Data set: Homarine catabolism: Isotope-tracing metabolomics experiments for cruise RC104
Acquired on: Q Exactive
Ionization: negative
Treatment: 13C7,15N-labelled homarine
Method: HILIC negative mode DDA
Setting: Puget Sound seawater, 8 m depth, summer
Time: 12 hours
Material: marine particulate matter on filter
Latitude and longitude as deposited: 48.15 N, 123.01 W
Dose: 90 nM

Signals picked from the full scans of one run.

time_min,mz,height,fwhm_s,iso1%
9.78,107.0238,5.6e4,7,-
9.78,147.0666,5.4e4,5,-
9.78,157.0510,5.0e4,6,-
9.78,138.0663,4.5e4,7,-
9.78,93.0082,4.4e4,7,-
9.78,245.7522,3.8e4,8,-
9.78,146.0714,3.2e4,7,-
9.78,177.0773,3.1e4,8,-
9.78,121.0395,3.1e4,8,-
9.78,262.7281,2.9e4,10,-
9.78,159.0666,2.8e4,18,-
9.78,100.0391,2.6e4,23,-
9.78,256.7350,2.5e4,10,-
9.78,108.0555,2.4e4,11,-
9.78,299.7716,2.3e4,6,-
9.78,300.6848,2.1e4,5,-
9.78,164.0820,2.0e4,7,-
9.78,118.0035,1.9e4,47,-
9.78,125.8989,1.8e4,24,-
9.78,171.1382,1.7e4,48,-
9.78,125.8979,1.3e4,11,-
9.79,118.0399,8.1e4,7,-
9.79,259.7313,6.8e4,17,-
9.79,180.8119,6.0e4,8,-
9.79,260.7303,5.5e4,14,-
9.79,144.0557,3.4e4,6,-
9.79,94.9125,3.0e4,18,-
9.79,110.0428,2.4e4,21,-
9.79,116.0242,2.3e4,20,-
9.79,133.0396,2.2e4,33,-
9.79,170.8522,2.2e4,17,-
9.79,101.0343,1.9e4,18,-
9.79,135.0553,1.8e4,14,-
9.79,172.8501,1.7e4,15,-
9.82,211.2801,4.7e4,14,-
9.82,212.1310,4.1e4,19,-
9.82,255.7354,3.4e4,9,-
9.82,123.9009,3.2e4,25,-
9.82,187.8603,3.1e4,12,-
9.82,470.8618,1.5e4,17,-
9.83,257.7334,6.3e4,14,-
9.83,258.7328,5.1e4,14,-
9.83,210.7832,3.7e4,10,-
9.83,182.8098,2.8e4,15,-
9.83,231.8099,1.8e4,10,-
9.85,228.8770,4.5e4,11,-
9.85,226.8792,3.4e4,15,-
9.85,116.8922,2.7e4,9,-
9.85,298.6867,2.3e4,8,-
9.85,218.7884,2.1e4,21,-
9.85,457.8668,1.8e4,11,-
9.88,180.8123,5.4e4,11,-
9.88,61.0169,4.8e4,12,-
9.88,211.7859,4.5e4,11,-
9.88,213.7833,4.5e4,17,-
9.88,212.7850,3.3e4,10,-
9.88,198.8078,2.6e4,12,-
9.88,217.7785,2.1e4,10,-
9.88,330.8848,2.1e4,10,-
9.88,160.0507,2.0e4,33,-
9.88,154.8746,1.7e4,15,-
9.90,201.8015,7.7e4,26,-
9.90,201.8579,5.5e4,16,-
9.90,214.7826,4.4e4,15,-
9.90,212.0181,3.4e4,25,-
9.90,202.7956,1.5e4,15,-
9.92,199.8599,5.1e4,17,-
9.92,215.7807,3.7e4,15,-
9.92,186.9239,3.4e4,17,-
9.92,345.8777,2.1e4,14,-
9.92,220.7859,1.6e4,16,-
9.94,68.0129,7.0e4,5,-
9.94,253.0926,7.0e4,16,-
9.94,216.7802,4.7e4,15,-
9.94,69.0081,3.0e4,16,-
9.94,314.9235,2.7e4,21,-
9.94,61.9980,2.4e4,17,-
9.94,324.0086,2.4e4,14,-
9.94,343.8799,2.0e4,16,-
9.96,98.9478,2.9e4,39,-
9.96,291.9377,2.6e4,17,-
9.96,141.9134,2.4e4,23,-
9.96,203.8551,2.3e4,12,-
9.96,356.8576,2.2e4,19,-
9.96,152.0013,2.2e4,28,-
9.96,189.8574,1.9e4,22,-
9.96,196.8108,1.6e4,26,-
9.98,205.9002,1.1e5,21,-
9.98,220.8934,8.2e4,25,-
9.98,158.8441,7.4e4,21,-
9.98,335.0170,6.4e4,15,-
9.98,326.0066,2.7e4,14,-
9.98,235.9299,2.3e4,22,-
9.98,61.0256,2.3e4,18,-
9.98,146.0349,2.2e4,9,-
10.00,168.8353,7.5e4,12,-
10.00,333.0189,7.1e4,13,-
10.00,207.8983,5.1e4,17,-
10.00,180.0658,4.5e4,23,-
10.00,171.8303,4.2e4,20,-
10.00,212.1314,3.7e4,13,-
10.00,231.9337,3.1e4,18,-
10.00,61.9981,3.0e4,18,-
10.00,206.7914,2.9e4,15,-
10.00,358.8557,2.5e4,21,-
10.00,298.0229,2.2e4,26,-
10.02,216.8975,8.5e4,22,-
10.02,174.8385,7.9e4,21,-
10.02,162.8397,7.5e4,21,-
10.02,158.9080,7.1e4,24,-
10.02,233.9317,5.0e4,19,-
10.02,203.9022,4.6e4,18,-
10.02,159.0667,4.3e4,17,-
10.02,212.8731,2.7e4,6,-
10.02,143.9114,2.3e4,21,-
10.02,376.8659,2.2e4,14,-
10.02,242.1031,2.0e4,22,-
10.02,198.0779,2.0e4,22,-
10.02,146.9649,1.7e4,12,-
10.02,210.7864,1.6e4,18,-
10.02,179.8410,1.6e4,22,-
10.02,206.1626,1.4e4,6,-
10.02,161.9018,1.4e4,13,-
10.04,61.1149,8.8e4,11,-
10.04,176.8359,5.6e4,14,-
10.04,215.0320,4.7e4,16,-
10.04,312.9257,3.7e4,18,-
10.04,173.8282,2.2e4,37,-
10.04,76.9577,2.1e4,17,-
10.04,260.9801,2.0e4,9,-
10.04,118.9505,1.7e4,26,-
10.04,176.9039,1.7e4,13,-
10.04,258.9820,1.6e4,8,-
10.04,78.9221,1.5e4,11,-
10.06,174.9457,3.4e4,18,-
10.06,190.8162,3.0e4,14,-
10.06,208.7890,3.0e4,18,-
10.06,374.8683,2.6e4,13,-
10.06,188.0921,2.4e4,15,-
10.06,94.9629,1.9e4,13,-
10.06,252.7390,1.7e4,14,-
10.06,180.8587,1.4e4,7,-
10.06,290.0730,1.4e4,17,-
10.06,178.8332,1.4e4,10,-
10.08,163.0616,6.8e4,26,-
10.08,172.8407,6.4e4,19,-
10.08,210.9312,5.6e4,25,-
10.08,98.9727,3.8e4,11,-
10.08,123.0188,2.8e4,30,-
10.08,172.0620,2.2e4,22,-
10.08,119.0239,2.2e4,15,-
10.08,137.0345,2.1e4,38,-
10.08,173.0460,2.0e4,14,-
10.08,270.9733,1.9e4,18,-
10.08,161.0454,1.9e4,10,-
10.08,161.0823,1.9e4,24,-
10.08,310.9280,1.8e4,21,-
10.08,174.8265,1.8e4,28,-
10.08,217.0294,1.7e4,17,-
10.08,150.0298,1.6e4,31,-
10.08,132.0192,1.4e4,11,-
10.08,248.9730,1.4e4,8,-
10.10,158.8458,1.1e5,33,-
10.10,286.9120,3.9e4,21,-
10.10,193.8149,3.8e4,23,-
10.10,266.9784,2.8e4,14,-
10.10,296.0249,2.6e4,20,-
10.10,171.8878,1.5e4,8,-
10.12,198.9537,4.3e4,9,-
10.12,61.0018,2.9e4,13,-
10.12,187.0968,2.3e4,30,-
10.12,188.8184,1.9e4,36,-
10.12,336.8984,1.8e4,13,-
10.12,61.0045,1.6e4,15,-
10.12,192.8135,1.6e4,28,-
10.14,132.0655,1.0e5,18,-
10.14,140.8714,9.9e4,24,-
10.14,312.9082,8.6e4,26,-
10.14,145.0509,7.7e4,5,-
10.14,118.8894,4.4e4,19,-
10.14,314.9053,3.7e4,19,-
10.14,130.9561,3.5e4,19,-
10.14,66.0085,3.1e4,8,-
10.14,329.9225,3.1e4,17,-
10.14,146.0713,3.0e4,17,-
10.14,268.9759,2.6e4,18,-
10.14,161.9504,2.2e4,15,-
10.14,209.9336,2.1e4,22,-
10.14,107.0368,2.0e4,11,-
10.14,174.9060,1.9e4,17,-
10.14,257.9244,1.6e4,7,-
10.14,120.0191,1.5e4,10,-
10.14,324.0199,1.4e4,7,-
10.17,116.8923,1.1e5,19,-
10.17,330.9187,8.3e4,25,-
10.17,119.9458,3.7e4,21,-
10.17,172.9478,3.6e4,19,-
10.17,288.9088,1.8e4,15,-
10.17,140.0455,1.4e4,22,-
10.18,143.0452,3.0e4,20,-
